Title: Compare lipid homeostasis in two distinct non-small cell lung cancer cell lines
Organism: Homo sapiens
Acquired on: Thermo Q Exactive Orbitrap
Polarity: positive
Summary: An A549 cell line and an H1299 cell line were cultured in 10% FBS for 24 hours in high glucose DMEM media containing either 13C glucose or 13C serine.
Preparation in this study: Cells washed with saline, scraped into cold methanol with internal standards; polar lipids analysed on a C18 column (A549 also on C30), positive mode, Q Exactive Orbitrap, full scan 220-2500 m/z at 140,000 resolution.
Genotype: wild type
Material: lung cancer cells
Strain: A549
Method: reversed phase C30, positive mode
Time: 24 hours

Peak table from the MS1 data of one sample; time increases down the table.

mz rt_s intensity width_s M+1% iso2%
875.6791 818 4.8e5 59 - -
815.7333 818 2.5e5 17 - -
734.6678 820 1.2e6 73 - -
728.7147 820 3.0e5 60 - -
646.6321 820 2.9e5 17 46 -
739.5735 822 1.0e6 57 - -
755.7419 823 3.6e5 57 - -
685.6617 823 3.5e5 23 - -
645.6285 824 5.8e5 23 - -
705.6322 825 6.0e5 68 - -
727.7120 827 1.3e6 65 - -
664.6433 828 3.5e5 18 - -
758.6761 829 2.8e5 109 - -
735.6704 833 2.5e5 46 - -
750.6888 833 4.9e5 73 - -
1101.9627 833 2.3e5 25 78 -
962.6709 834 2.7e5 17 87 -
754.7389 835 5.6e5 79 - -
740.5771 835 5.3e5 57 - -
934.6384 835 2.5e5 15 62 -
876.6819 839 3.3e5 46 27 -
812.7066 843 1.2e6 67 32 -
897.6533 845 2.2e5 26 - -
725.6878 846 6.1e5 15 - -
506.3475 846 5.5e5 21 - -
709.6810 847 1.2e6 11 43 14
759.6722 847 8.8e5 38 - -
726.6104 847 2.1e5 16 - -
526.3162 847 2.0e5 16 38 -
533.3386 850 3.1e5 12 44 -
695.6659 850 2.5e5 39 - -
578.3969 851 5.9e5 12 38 -
217.0179 851 3.7e5 15 - -
626.5912 851 3.6e5 59 - -
646.6326 851 3.2e5 7 - -
441.2972 851 2.9e5 11 35 -
376.2970 851 2.2e5 7 - -
360.3233 852 8.7e5 4 20 -
715.6337 852 4.4e5 40 66 -
828.5629 852 3.2e5 4 - -
739.7032 852 2.7e5 22 - -
822.4817 853 5.3e5 11 66 21
450.3575 853 2.2e5 20 - -
707.6044 853 2.0e5 9 58 -
385.3293 854 2.8e5 27 - -
829.5785 854 2.1e5 6 - -
801.5521 857 3.1e5 13 45 -
739.5233 858 2.9e5 16 52 -
475.2968 858 2.4e5 11 - -
517.3441 859 4.7e5 13 44 -
383.3994 859 2.2e5 6 - -
829.5860 860 3.5e5 9 58 -
736.5121 860 2.9e5 14 - -
806.2626 863 1.9e5 15 - -
776.2323 864 4.3e5 9 58 55
762.5279 864 3.5e5 14 - -
804.2643 867 3.5e5 16 76 -
765.5372 868 3.4e5 14 39 21
679.6353 873 6.7e5 138 - -
751.6314 874 2.1e5 25 - -
912.5752 875 5.9e5 9 48 23
884.5436 875 4.8e5 8 - -
918.5957 875 3.9e5 8 63 -
673.5282 875 3.0e5 15 44 -
895.5190 875 2.3e5 8 47 -
700.6074 876 1.0e6 125 - -
680.6389 876 3.7e5 107 - -
889.4991 876 3.7e5 8 67 24
911.4824 876 2.5e5 6 34 -
385.2735 877 1.1e6 7 28 10
388.2834 877 6.7e5 8 25 -
788.7241 877 2.9e5 39 - -
867.5173 877 2.5e5 7 69 28
890.5634 877 2.3e5 9 - -
885.5468 877 2.7e5 8 - -
776.7150 878 1.0e6 37 26 -
420.3187 887 5.5e5 138 - -
466.3799 896 2.1e5 61 - -
718.6458 904 2.2e5 37 - -
366.3728 906 7.8e5 12 28 -
478.3877 908 3.7e5 89 - -
779.5899 920 2.0e5 9 51 -
914.5906 924 2.0e5 6 58 -
850.2513 929 4.8e5 7 77 71
878.2840 929 4.2e5 9 84 69
741.5052 931 4.5e5 10 32 -
740.5018 934 9.3e5 10 - -
427.3781 935 6.2e5 9 32 -
717.5566 939 2.4e5 10 49 -
643.5773 939 2.3e5 26 - -
574.3164 941 4.9e5 157 - -
432.2742 941 3.1e5 47 - -
470.4203 941 2.6e5 33 - -
507.3511 943 2.2e5 29 - -
566.4546 943 2.1e5 11 - -
466.2588 946 4.3e5 163 - -
613.2718 947 5.8e5 10 30 -
492.4045 948 5.0e5 42 - -
431.3518 949 2.2e5 10 - -
767.5529 949 2.2e5 10 32 -
